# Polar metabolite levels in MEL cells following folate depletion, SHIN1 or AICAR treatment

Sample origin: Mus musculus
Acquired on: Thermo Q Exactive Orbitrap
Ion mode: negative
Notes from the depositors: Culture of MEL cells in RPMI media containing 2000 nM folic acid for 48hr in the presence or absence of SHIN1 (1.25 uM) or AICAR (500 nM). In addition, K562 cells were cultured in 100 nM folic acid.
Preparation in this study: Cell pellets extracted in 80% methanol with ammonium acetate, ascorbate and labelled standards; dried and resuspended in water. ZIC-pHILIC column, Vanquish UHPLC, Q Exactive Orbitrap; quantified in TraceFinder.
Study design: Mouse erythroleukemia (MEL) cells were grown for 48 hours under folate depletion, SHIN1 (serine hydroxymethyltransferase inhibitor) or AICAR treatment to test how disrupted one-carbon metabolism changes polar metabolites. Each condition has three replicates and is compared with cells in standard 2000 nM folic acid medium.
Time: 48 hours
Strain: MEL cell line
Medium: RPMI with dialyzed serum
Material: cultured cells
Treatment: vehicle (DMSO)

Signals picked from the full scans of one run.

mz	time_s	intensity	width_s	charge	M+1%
395.009	488	1.4e5	9	-	-
200.020	488	1.4e5	23	-	-
127.999	488	1.4e5	25	-	-
233.047	488	1.1e5	11	-	-
149.009	488	1.1e5	16	-	-
239.003	490	1.0e6	16	-	-
344.030	490	7.4e5	9	-	-
334.046	490	7.1e5	14	-	-
351.037	490	7.0e5	11	-	-
259.093	490	6.8e5	11	-	-
254.697	490	5.6e5	11	3	37
100.988	490	5.3e5	14	-	-
399.936	490	5.0e5	14	-	-
158.009	490	4.4e5	16	-	-
111.020	490	4.2e5	14	-	-
276.040	490	4.2e5	9	-	-
88.988	490	3.8e5	21	-	-
238.007	490	3.2e5	11	-	-
321.026	490	3.1e5	16	-	-
161.026	490	2.8e5	14	-	-
378.997	490	2.7e5	9	-	-
366.048	490	2.6e5	9	-	-
212.989	490	2.5e5	14	-	-
179.019	490	2.3e5	21	-	-
507.007	490	2.0e5	8	1	8
158.993	490	2.0e5	18	-	-
245.077	490	1.9e5	14	-	-
353.036	490	1.7e5	14	-	-
363.037	490	1.6e5	18	-	-
367.032	490	1.2e5	9	-	-
367.069	490	1.1e5	11	-	-
166.054	492	8.5e5	55	-	-
171.041	492	7.7e5	16	-	-
164.038	492	6.3e5	11	-	-
278.087	492	4.4e5	11	-	-
162.041	492	3.6e5	21	-	-
172.949	492	3.3e5	14	-	-
327.056	492	3.2e5	14	-	-
194.991	492	2.8e5	11	-	-
83.014	492	2.0e5	14	-	-
573.953	492	1.8e5	9	-	-
331.028	494	7.7e5	11	-	-
232.046	494	6.2e5	7	-	-
260.041	494	3.9e5	14	-	-
469.028	497	7.7e5	7	-	-
486.109	499	8.6e5	18	-	-
134.987	499	8.3e5	11	-	-
321.043	499	4.8e5	9	-	-
341.018	499	3.8e5	11	-	-
346.117	501	7.2e5	9	-	-
135.006	503	1.0e6	14	-	-
135.411	506	7.8e5	16	-	-
134.816	506	7.4e5	9	-	-
91.720	506	5.4e5	9	-	-
217.035	513	8.3e5	9	-	-
134.989	513	7.7e5	9	-	-
116.983	513	6.3e5	16	-	-
245.030	513	5.2e5	9	-	-
195.810	515	8.3e5	11	-	-
305.014	515	6.6e5	11	-	-
127.003	515	5.4e5	14	-	-
305.032	517	8.7e5	25	-	-
232.046	517	8.1e5	14	-	-
214.012	517	6.6e5	11	-	-
226.996	517	4.9e5	16	-	-
92.928	517	4.8e5	11	-	-
160.025	517	4.4e5	18	-	-
386.049	517	4.4e5	9	-	-
204.969	517	3.7e5	9	-	-
202.972	519	9.9e5	11	-	-
379.032	519	9.6e5	11	-	-
145.062	519	9.5e5	9	-	-
215.032	519	8.7e5	11	-	-
371.046	519	7.3e5	16	-	-
102.019	519	3.8e5	16	-	-
361.022	519	3.5e5	7	-	-
321.026	519	3.1e5	16	-	-
85.029	522	5.3e5	14	-	-
350.054	522	3.1e5	11	-	-
352.052	522	2.6e5	14	-	-
132.868	522	1.8e5	9	-	-
285.025	524	9.8e5	16	1	19
322.046	524	7.4e5	23	-	-
307.030	524	7.2e5	18	-	-
206.030	524	5.8e5	14	-	-
143.010	524	4.9e5	11	-	-
261.025	524	1.9e5	41	-	-
112.999	524	9.6e4	18	-	-
204.999	524	7.3e4	9	-	-
239.003	526	5.3e5	16	-	-
325.040	526	2.9e5	7	-	-
317.099	526	2.2e5	16	-	-
419.063	526	1.7e5	11	-	-
402.117	526	1.5e5	9	-	-
135.071	526	1.4e5	20	-	-
353.071	526	1.2e5	32	-	-
353.036	526	1.1e5	9	-	-
102.056	526	9.4e4	14	-	-
276.072	526	9.1e4	29	-	-
253.056	526	8.2e4	9	-	-
